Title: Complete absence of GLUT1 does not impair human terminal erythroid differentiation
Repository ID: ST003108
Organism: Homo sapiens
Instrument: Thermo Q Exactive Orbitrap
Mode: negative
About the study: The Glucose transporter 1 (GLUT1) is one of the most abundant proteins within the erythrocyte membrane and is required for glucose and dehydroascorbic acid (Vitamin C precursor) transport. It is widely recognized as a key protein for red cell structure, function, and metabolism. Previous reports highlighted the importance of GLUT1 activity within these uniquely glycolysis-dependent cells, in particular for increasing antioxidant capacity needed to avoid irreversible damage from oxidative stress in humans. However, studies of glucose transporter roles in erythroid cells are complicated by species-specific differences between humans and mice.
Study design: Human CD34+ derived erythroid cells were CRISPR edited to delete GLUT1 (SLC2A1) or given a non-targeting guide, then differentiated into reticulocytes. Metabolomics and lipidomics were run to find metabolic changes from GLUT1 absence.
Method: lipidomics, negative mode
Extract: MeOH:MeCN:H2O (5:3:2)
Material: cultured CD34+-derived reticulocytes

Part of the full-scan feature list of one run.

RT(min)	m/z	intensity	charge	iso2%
2.27	462.2269	1.4e4	-	-
2.27	284.1615	1.3e4	-	-
2.27	229.1083	1.2e4	-	-
2.27	352.1235	1.2e4	-	-
2.27	139.0058	1.0e4	-	-
2.28	319.2312	7.9e4	-	-
2.28	537.3219	6.5e4	1	-
2.28	465.3220	4.5e4	-	-
2.28	925.4619	4.5e4	-	-
2.28	455.3380	4.3e4	-	-
2.28	552.2733	3.9e4	-	-
2.28	600.3178	3.6e4	-	-
2.28	450.2986	3.1e4	-	-
2.28	766.4022	2.6e4	-	-
2.28	438.2624	2.2e4	-	-
2.28	1028.1585	2.1e4	-	-
2.28	144.0443	1.3e4	-	-
2.28	216.8533	1.3e4	-	-
2.28	243.1238	1.3e4	-	-
2.28	162.0186	1.3e4	-	-
2.28	196.0972	1.2e4	-	-
2.28	321.2198	8.8e4	-	-
2.28	572.3366	4.8e4	-	-
2.28	609.0577	2.8e4	-	-
2.28	571.3487	2.0e4	-	-
2.29	597.3432	5.7e4	1	-
2.29	585.3049	4.9e4	-	-
2.29	650.4043	4.3e4	-	-
2.29	297.1862	2.8e4	-	-
2.29	391.2253	2.2e4	-	-
2.29	260.1655	1.8e4	-	-
2.30	305.2486	9.6e4	-	-
2.30	568.9817	9.2e4	-	-
2.30	313.2386	8.2e4	-	-
2.30	411.2903	2.6e4	-	-
2.30	202.0288	2.3e4	-	-
2.30	623.3199	2.1e4	-	-
2.30	547.3041	2.0e4	-	-
2.30	790.4152	1.9e4	-	-
2.30	277.1444	1.6e4	-	-
2.30	257.1757	1.5e4	-	-
2.30	291.1603	1.2e4	-	-
2.31	1093.6132	1.2e5	1	29
2.31	458.3488	1.2e5	1	-
2.31	629.0032	5.7e4	-	-
2.31	766.4144	3.4e4	-	-
2.31	414.3587	3.3e4	-	-
2.31	266.1033	3.2e4	-	-
2.31	570.9785	3.1e4	-	-
2.31	398.3271	2.8e4	-	-
2.31	628.3619	2.8e4	-	-
2.31	462.2609	2.1e4	-	-
2.31	235.9687	2.1e4	-	-
2.31	255.2188	1.8e4	-	-
2.31	241.1443	1.8e4	-	-
2.31	299.0441	1.6e4	-	-
2.31	267.0656	1.6e4	-	-
2.31	153.0910	1.5e4	-	-
2.31	202.1078	1.5e4	-	-
2.31	683.3916	1.5e5	1	-
2.31	535.3042	9.2e4	1	-
2.31	635.3360	9.2e4	-	-
2.31	275.2379	8.3e4	-	-
2.31	339.2903	8.1e4	1	-
2.31	759.3422	6.6e4	-	-
2.31	404.2570	6.2e4	1	-
2.31	743.3802	5.0e4	-	-
2.31	395.2077	3.2e4	-	-
2.31	435.2512	3.2e4	-	-
2.31	666.3634	2.5e4	-	-
2.31	745.1391	1.7e4	-	-
2.31	527.3554	1.3e4	-	-
2.31	172.1050	1.3e4	-	-
2.31	271.1915	1.2e4	-	-
2.32	351.2211	5.0e4	-	-
2.32	311.2592	2.7e4	-	-
2.32	734.3890	2.5e4	-	-
2.32	211.9460	1.5e4	-	-
2.32	168.8352	1.3e4	-	-
2.32	311.2229	1.2e4	-	-
2.32	163.8393	1.2e4	-	-
2.33	664.4198	1.5e5	1	-
2.33	720.4460	3.7e4	-	-
2.33	708.4092	3.1e4	-	-
2.33	712.3683	2.2e4	-	-
2.33	275.2016	1.7e4	-	-
2.33	323.2592	1.6e4	-	-
2.33	227.9895	1.4e4	-	-
2.33	383.3165	1.4e4	-	-
2.34	392.2572	1.4e5	1	-
2.34	460.3432	7.6e4	1	-
2.34	386.3276	6.2e4	-	-
2.34	696.3741	5.4e4	1	-
2.34	740.4357	4.5e4	-	-
2.34	447.3117	4.3e4	-	-
2.34	353.3062	1.6e4	-	-
2.35	457.3651	5.0e4	-	-
2.35	755.4374	4.2e4	-	-
2.35	526.3521	3.7e4	-	-
2.35	680.3781	3.6e4	-	-
